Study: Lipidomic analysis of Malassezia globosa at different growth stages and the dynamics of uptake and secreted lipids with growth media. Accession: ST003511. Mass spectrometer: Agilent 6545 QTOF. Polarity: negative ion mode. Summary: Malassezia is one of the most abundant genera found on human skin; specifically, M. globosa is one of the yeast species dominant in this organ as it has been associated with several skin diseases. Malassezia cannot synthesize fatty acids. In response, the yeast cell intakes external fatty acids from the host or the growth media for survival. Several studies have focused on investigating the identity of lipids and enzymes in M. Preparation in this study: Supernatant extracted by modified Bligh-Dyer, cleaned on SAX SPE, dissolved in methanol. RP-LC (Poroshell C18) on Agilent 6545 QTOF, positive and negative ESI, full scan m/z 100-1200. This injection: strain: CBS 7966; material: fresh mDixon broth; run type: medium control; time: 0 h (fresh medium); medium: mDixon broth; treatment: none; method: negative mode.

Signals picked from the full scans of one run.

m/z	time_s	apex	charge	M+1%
1217.137	1219	2.5e3	1	105
162.007	1219	1.2e3	-	-
220.027	1219	1.1e3	-	-
1221.134	1219	1.4e3	-	-
531.318	1220	2.5e3	-	-
142.925	1220	1.2e3	-	-
997.078	1220	1.2e3	-	-
1157.169	1220	1.1e3	-	-
1523.361	1220	2.4e3	-	-
559.328	1220	1.2e3	-	-
132.013	1221	1.5e3	-	-
157.013	1221	1.4e3	-	-
1219.135	1221	2.6e3	-	-
462.314	1221	1.5e3	-	-
118.996	1221	1.3e3	-	-
1524.360	1221	2.9e3	1	98
248.971	1221	1.3e3	-	-
1158.168	1221	1.1e3	1	109
982.991	1222	2.0e3	-	-
149.005	1222	1.2e3	-	-
163.003	1222	1.4e3	-	-
175.873	1223	1.1e3	-	-
175.003	1223	1.9e3	-	-
326.188	1223	1.4e3	-	-
129.021	1223	1.3e3	-	-
532.319	1223	1.2e3	-	-
428.306	1224	1.3e3	-	-
255.234	1224	1.3e3	-	-
154.984	1224	1.3e3	-	-
462.316	1225	1.5e3	-	-
418.325	1225	1.3e3	-	-
257.937	1225	1.2e3	-	-
1444.190	1225	1.2e3	-	-
503.322	1225	1.1e3	-	-
461.330	1226	1.3e3	-	-
147.008	1227	2.1e3	-	-
1493.313	1228	1.7e3	1	132
371.067	1228	1.6e3	-	-
557.370	1228	1.2e3	-	-
223.029	1228	2.1e3	-	-
1379.318	1228	2.6e3	1	90
1495.313	1229	1.9e3	1	93
297.048	1229	1.9e3	-	-
104.001	1229	1.1e3	-	-
501.304	1229	1.1e3	-	-
460.314	1229	2.6e3	-	-
995.080	1229	1.4e3	1	95
461.331	1229	1.3e3	-	-
769.622	1229	1.1e3	1	52
1220.134	1230	2.2e3	-	-
112.007	1230	1.4e3	-	-
490.315	1230	1.1e3	-	-
761.599	1231	1.2e3	-	-
457.302	1233	1.5e3	-	-
105.017	1233	1.5e3	-	-
157.015	1234	1.3e3	-	-
297.047	1234	1.2e3	-	-
1685.392	1234	1.1e3	-	-
165.041	1234	3.1e3	-	-
115.002	1234	1.4e3	-	-
946.697	1234	1.3e3	2	59
290.055	1234	1.1e3	-	-
813.601	1234	1.1e3	-	-
186.007	1234	1.6e3	-	-
429.269	1234	1.2e3	-	-
204.997	1235	2.9e3	-	-
457.300	1235	1.7e3	-	-
1686.395	1235	1.2e3	1	118
275.056	1235	1.2e3	-	-
114.005	1235	1.1e3	-	-
945.697	1235	1.1e3	2	121
1505.152	1235	1.1e3	-	-
187.004	1235	2.5e3	-	-
313.079	1235	2.4e3	-	-
261.004	1235	1.5e3	-	-
204.000	1235	1.7e3	-	-
1444.189	1235	1.4e3	-	-
219.049	1236	2.8e3	-	-
233.009	1236	2.0e3	-	-
218.053	1236	1.3e3	-	-
291.051	1236	1.4e3	-	-
191.000	1237	1.4e3	-	-
157.011	1237	1.4e3	-	-
447.314	1238	1.5e3	-	-
232.013	1238	1.5e3	-	-
415.309	1239	1.2e3	-	-
128.001	1239	1.0e3	-	-
134.865	1245	1.2e3	-	-
248.972	1245	1.1e3	-	-
839.716	1248	1.6e3	1	67
593.130	1248	1.1e3	-	-
174.957	1249	1.1e3	-	-
415.319	1250	1.7e3	-	-
186.957	1250	1.0e3	-	-
339.328	1251	1.1e3	-	-
297.153	1251	1.2e3	-	-
149.004	1252	1.2e3	-	-
129.021	1254	1.1e3	-	-
815.715	1255	1.1e3	-	-
202.019	1256	1.4e3	-	-
189.022	1256	1.1e3	-	-
503.320	1257	1.1e3	-	-
490.319	1258	1.1e3	-	-
487.352	1258	1.7e3	-	-
163.003	1258	1.3e3	-	-
146.012	1259	1.4e3	-	-
559.328	1260	1.1e3	-	-
416.326	1260	1.7e3	-	-
513.328	1260	1.3e3	-	-
1597.379	1261	2.6e3	1	98
1600.378	1261	2.7e3	1	65
461.332	1262	1.2e3	-	-
841.731	1263	1.5e3	-	-
172.830	1263	1.2e3	-	-
312.174	1263	1.2e3	-	-
337.206	1264	2.0e3	-	-
558.332	1264	1.2e3	-	-
265.149	1264	1.3e3	-	-
128.998	1266	1.3e3	-	-
104.997	1267	1.8e3	-	-
132.013	1267	1.5e3	-	-
156.014	1267	1.3e3	-	-
248.960	1267	1.2e3	-	-
557.368	1267	1.1e3	-	-
174.007	1268	1.6e3	-	-
559.325	1268	1.2e3	-	-
165.041	1268	3.0e3	-	-
239.060	1269	3.3e3	1	24
157.013	1269	1.4e3	-	-
313.079	1269	2.4e3	-	-
1453.336	1269	2.2e3	-	-
297.048	1269	2.1e3	-	-
1567.332	1269	1.7e3	1	128
248.972	1270	1.2e3	-	-
104.001	1270	1.2e3	-	-
371.067	1270	1.1e3	-	-
309.175	1270	1.0e3	-	-
175.873	1271	1.1e3	-	-
415.308	1271	1.1e3	-	-
1454.337	1271	2.8e3	-	-
429.304	1271	1.5e3	-	-
218.928	1271	1.4e3	-	-
514.325	1271	2.9e3	-	-
462.314	1271	1.4e3	-	-
255.234	1271	1.3e3	-	-
501.308	1272	1.3e3	-	-
191.016	1272	1.3e3	-	-
825.630	1273	1.5e3	-	-
207.011	1273	1.2e3	-	-
532.319	1273	1.2e3	-	-
257.937	1274	1.1e3	-	-
460.314	1275	2.3e3	-	-
531.318	1276	2.1e3	-	-
824.632	1276	1.3e3	-	-
458.319	1276	1.2e3	-	-
559.327	1276	1.1e3	-	-
143.901	1276	2.6e3	-	-
516.324	1277	2.4e3	-	-
841.732	1277	1.8e3	1	74
201.021	1278	1.1e3	-	-
248.970	1279	1.1e3	-	-
105.017	1280	2.1e3	-	-
115.002	1280	1.9e3	-	-
1725.212	1280	1.5e3	-	-
204.000	1280	2.4e3	-	-
313.079	1280	1.7e3	-	-
165.001	1280	1.2e3	-	-
414.311	1280	1.2e3	-	-
415.317	1281	2.0e3	-	-
1219.136	1281	1.8e3	1	84
191.000	1281	1.7e3	-	-
996.081	1281	1.6e3	-	-
1782.181	1281	1.3e3	1	133
769.623	1281	1.3e3	-	-
428.271	1281	1.2e3	-	-
274.060	1281	1.2e3	-	-
1504.156	1281	2.8e3	-	-
1279.103	1281	2.5e3	1	72
223.029	1281	2.4e3	-	-
452.296	1281	2.2e3	-	-
186.007	1281	1.9e3	-	-
1563.123	1281	1.7e3	1	71
232.013	1281	1.6e3	-	-
1559.125	1281	1.3e3	1	139
313.218	1281	1.2e3	-	-
399.312	1281	1.1e3	-	-
1069.098	1281	1.1e3	1	90
239.060	1281	2.7e3	-	-
165.041	1281	2.7e3	-	-
187.003	1281	2.7e3	-	-
261.004	1281	1.7e3	-	-
290.055	1281	1.6e3	-	-
472.316	1281	1.6e3	-	-
461.329	1281	1.6e3	1	41
1217.136	1281	1.5e3	-	-
297.048	1281	1.4e3	-	-
1842.147	1281	1.3e3	1	133
1455.335	1281	1.3e3	1	89
413.310	1281	1.2e3	-	-
527.449	1281	1.2e3	-	-
